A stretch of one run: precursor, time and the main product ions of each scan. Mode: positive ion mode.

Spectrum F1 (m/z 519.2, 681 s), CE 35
324.5(45),327.2(15),431.1(24),459.2(14),473.2(21),500.9(100),501.9(51),503.2(34)

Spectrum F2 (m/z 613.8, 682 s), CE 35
442.6(77),519.8(57),525.8(67),596.1(100)

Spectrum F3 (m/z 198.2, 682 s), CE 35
69.1(88),85.9(10),92.8(68),97.0(100),99.0(42),107.1(63),114.0(37),121.1(32),125.1(12),127.9(52),139.1(34),156.9(94),179.9(74),181.1(8)

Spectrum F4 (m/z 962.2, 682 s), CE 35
547.2(74),925.7(100)

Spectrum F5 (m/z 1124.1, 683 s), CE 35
383.8(100),542.2(46)

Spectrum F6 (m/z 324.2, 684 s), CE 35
268.2(100)

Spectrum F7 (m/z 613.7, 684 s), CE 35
595.1(93),598.8(100)

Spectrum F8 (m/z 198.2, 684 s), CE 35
69.0(33),80.7(10),82.9(54),86.0(19),88.0(15),90.7(10),93.1(12),95.1(18),97.0(79),100.1(23),107.2(19),109.0(13),110.8(45),114.0(12),121.1(35),124.9(11),138.2(12),139.6(18),142.0(16),156.4(43),157.0(100),180.0(15)

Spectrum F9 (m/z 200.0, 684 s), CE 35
72.1(3),114.5(5),158.9(100),182.0(9)

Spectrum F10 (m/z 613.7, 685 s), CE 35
323.3(22),363.2(57),456.3(14),568.6(13),586.5(72),595.9(100)

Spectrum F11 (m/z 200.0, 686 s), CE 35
94.1(4),102.3(6),139.9(3),158.9(100),172.1(4),176.7(4)

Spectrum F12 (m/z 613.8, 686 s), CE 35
265.4(22),381.4(100)

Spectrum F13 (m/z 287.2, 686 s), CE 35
99.0(100),151.3(20),199.2(18),217.1(60),259.2(55),269.1(69)

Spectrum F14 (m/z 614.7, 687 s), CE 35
243.2(100)

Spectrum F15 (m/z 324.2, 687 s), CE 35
212.2(4),268.2(100)

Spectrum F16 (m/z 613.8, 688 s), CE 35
490.9(15),523.2(61),568.0(21),569.7(100),571.6(24),588.9(25),595.7(50),596.7(61)

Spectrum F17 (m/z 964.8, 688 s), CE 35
353.6(32),861.2(100)

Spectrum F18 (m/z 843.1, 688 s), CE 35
843.3(100)

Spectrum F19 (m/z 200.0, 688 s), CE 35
158.9(100)

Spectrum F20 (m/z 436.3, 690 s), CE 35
242.6(2),260.6(5),369.0(2),391.1(100),395.5(19),419.5(5)

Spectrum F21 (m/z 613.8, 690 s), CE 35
455.1(46),568.0(33),571.7(17),579.8(74),583.7(100),585.8(20)

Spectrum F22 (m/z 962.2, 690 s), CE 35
330.0(47),737.8(100)

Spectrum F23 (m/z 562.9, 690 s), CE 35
375.6(75),521.9(24),542.2(100)

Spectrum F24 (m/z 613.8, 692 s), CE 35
233.2(100),366.1(79),454.9(58),600.7(64)

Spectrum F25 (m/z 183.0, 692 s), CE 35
141.8(100),159.8(4)

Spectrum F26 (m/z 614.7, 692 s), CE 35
283.2(69),420.0(72),553.9(74),573.8(98),584.2(100),597.2(82),606.1(52)

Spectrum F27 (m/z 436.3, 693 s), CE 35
260.4(3),362.1(4),390.5(8),391.1(100),395.2(4),413.3(4)

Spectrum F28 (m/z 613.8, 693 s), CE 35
213.9(82),323.3(87),545.1(100)

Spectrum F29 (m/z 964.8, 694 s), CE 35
947.3(100)

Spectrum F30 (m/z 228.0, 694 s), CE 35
109.1(3),127.1(5),186.9(100),191.4(7),218.6(5)

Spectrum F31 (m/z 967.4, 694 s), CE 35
920.5(100)

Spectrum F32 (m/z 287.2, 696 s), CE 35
98.8(20),109.0(13),149.1(7),162.9(33),165.0(19),173.3(8),186.8(12),189.2(90),198.9(100),211.1(7),212.9(60),218.2(23),229.2(7),241.2(14),247.0(47),252.0(31),257.5(9),259.0(49),260.6(14),264.1(15),269.1(95),269.9(7)

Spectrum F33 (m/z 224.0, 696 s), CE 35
162.0(34),179.3(5),182.3(18),183.1(100),206.1(10),207.0(22),214.7(5),215.5(14)

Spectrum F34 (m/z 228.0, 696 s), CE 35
186.9(100),205.0(3),209.1(3),210.1(3)

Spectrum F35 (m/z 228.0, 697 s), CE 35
186.8(100),192.2(4),207.3(3),209.4(5),210.1(9)

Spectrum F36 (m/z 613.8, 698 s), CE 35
465.7(100)

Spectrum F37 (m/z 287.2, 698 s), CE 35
177.0(35),195.0(11),199.2(26),266.2(100)

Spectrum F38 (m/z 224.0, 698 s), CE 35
143.7(2),178.0(5),182.8(100),188.3(7),196.3(4),206.1(3),207.1(31),208.0(9)

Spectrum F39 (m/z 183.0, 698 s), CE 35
141.9(100),159.9(3)

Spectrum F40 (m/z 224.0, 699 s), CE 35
182.9(100),195.9(5),201.0(8),204.3(3),207.0(23)

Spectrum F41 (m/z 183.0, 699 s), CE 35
141.9(100)

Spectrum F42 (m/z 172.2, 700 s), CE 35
89.0(3),112.9(3),115.7(3),125.9(2),129.0(3),130.9(100),151.0(6),154.1(3),155.0(7)

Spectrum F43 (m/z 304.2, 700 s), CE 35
111.2(5),245.2(8),258.1(47),258.8(40),262.8(100),263.8(50),267.8(5),276.8(21),280.9(6),281.9(11),285.8(17),287.0(79)

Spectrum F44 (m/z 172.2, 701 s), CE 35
130.8(100),151.5(5),154.1(9),155.2(3),159.8(4)

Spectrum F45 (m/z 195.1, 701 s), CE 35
88.8(24),107.0(7),121.0(3),133.0(29),138.0(100),138.9(3),153.8(31),163.1(19),177.1(23),186.2(4),195.1(3)

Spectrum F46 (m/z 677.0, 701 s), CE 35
354.0(29),599.9(31),604.6(62),631.0(100),633.1(11),657.1(52)

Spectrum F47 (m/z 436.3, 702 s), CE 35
267.0(4),279.1(11),297.3(9),384.8(16),391.8(100),393.4(7),396.4(12),401.8(6),419.1(25)

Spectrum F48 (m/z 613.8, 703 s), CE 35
281.1(100)

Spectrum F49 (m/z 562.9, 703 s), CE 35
504.3(37),517.0(100),519.0(39),526.9(41)

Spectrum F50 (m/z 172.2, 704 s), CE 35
98.1(6),112.6(11),130.9(100),154.0(5),172.1(13)

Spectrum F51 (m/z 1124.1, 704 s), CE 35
893.0(100),992.4(26)

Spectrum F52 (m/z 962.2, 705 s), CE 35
419.2(15),853.9(100),864.9(33)

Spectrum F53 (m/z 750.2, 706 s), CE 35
708.6(100)

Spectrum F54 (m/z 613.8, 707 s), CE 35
245.0(45),356.2(51),595.4(94),613.8(100)

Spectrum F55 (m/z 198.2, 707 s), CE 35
66.9(7),68.9(10),72.1(8),81.1(30),83.0(37),93.0(33),94.8(17),96.4(30),97.1(55),100.0(11),107.1(11),110.8(19),114.0(21),121.1(13),125.0(33),127.9(27),135.1(10),139.1(7),157.0(100),161.0(8),180.1(58),186.3(15)

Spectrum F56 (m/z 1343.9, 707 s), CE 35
770.1(62),1161.1(100)

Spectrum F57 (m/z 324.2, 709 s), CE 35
212.2(3),268.2(100)

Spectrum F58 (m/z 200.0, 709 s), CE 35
112.1(3),125.3(4),154.9(3),158.9(100)

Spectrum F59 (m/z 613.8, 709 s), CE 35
188.0(99),301.4(100),346.4(23)

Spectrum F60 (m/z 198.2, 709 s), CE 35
83.0(100),94.7(17),97.0(38),100.1(42),107.2(31),108.9(30),114.1(8),121.0(34),124.9(17),128.2(11),154.1(27),156.9(65),162.3(7),171.1(28),180.0(42)

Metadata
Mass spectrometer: LTQ-FT (Thermo Fisher Scientific)
Run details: a blank or control run
Project: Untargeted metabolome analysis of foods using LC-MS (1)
